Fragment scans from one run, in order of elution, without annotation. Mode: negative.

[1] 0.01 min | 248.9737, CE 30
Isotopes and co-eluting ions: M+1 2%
mz <- c(248.9438, 248.9738, 249.0046, 249.0457)
intensity <- c(7, 1000, 6, 5)

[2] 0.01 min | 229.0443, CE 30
mz <- c(68.9946, 112.9846, 182.9884, 196.9158)
intensity <- c(240, 1000, 119, 220)

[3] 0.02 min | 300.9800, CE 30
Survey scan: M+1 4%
mz <- c(248.9736)
intensity <- c(1000)

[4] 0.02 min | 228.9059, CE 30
mz <- c(68.9946, 112.9846, 182.9883, 196.9157, 228.9059)
intensity <- c(236, 1000, 114, 111, 107)

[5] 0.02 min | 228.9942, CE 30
mz <- c(68.9946, 112.9846, 182.9884, 196.9158)
intensity <- c(236, 1000, 123, 74)

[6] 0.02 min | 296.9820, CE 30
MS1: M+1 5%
mz <- c(68.9945, 112.9846)
intensity <- c(182, 1000)

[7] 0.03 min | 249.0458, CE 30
mz <- c(248.9015, 248.9436, 248.9736, 249.0045)
intensity <- c(6, 7, 1000, 7)

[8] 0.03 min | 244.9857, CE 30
mz <- c(180.9890)
intensity <- c(1000)

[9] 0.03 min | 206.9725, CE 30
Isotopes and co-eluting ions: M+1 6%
mz <- c(118.9921, 162.9823, 206.9725)
intensity <- c(169, 1000, 278)

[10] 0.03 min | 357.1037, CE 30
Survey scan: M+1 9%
mz <- c(68.9946, 112.9847, 114.9354, 160.1317, 248.9735, 312.9117)
intensity <- c(222, 1000, 506, 31, 713, 87)

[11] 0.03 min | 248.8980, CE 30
mz <- c(248.9035, 248.9427, 248.9495, 248.9736, 248.9974, 249.0035)
intensity <- c(5, 7, 5, 1000, 6, 5)

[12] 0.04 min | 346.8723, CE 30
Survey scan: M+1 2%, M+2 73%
mz <- c(248.9736, 346.8725)
intensity <- c(1000, 60)

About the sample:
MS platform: Thermo Q Exactive HF-X Orbitrap
Study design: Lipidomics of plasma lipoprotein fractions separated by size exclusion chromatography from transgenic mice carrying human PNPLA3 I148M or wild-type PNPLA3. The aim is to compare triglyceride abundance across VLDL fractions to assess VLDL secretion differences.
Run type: pooled QC
Method: reversed phase C30, polarity switching
Sample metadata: sec fraction: QC Pool; sample source: Plasma VLDL Fraction; material: Blood (plasma)
Dataset: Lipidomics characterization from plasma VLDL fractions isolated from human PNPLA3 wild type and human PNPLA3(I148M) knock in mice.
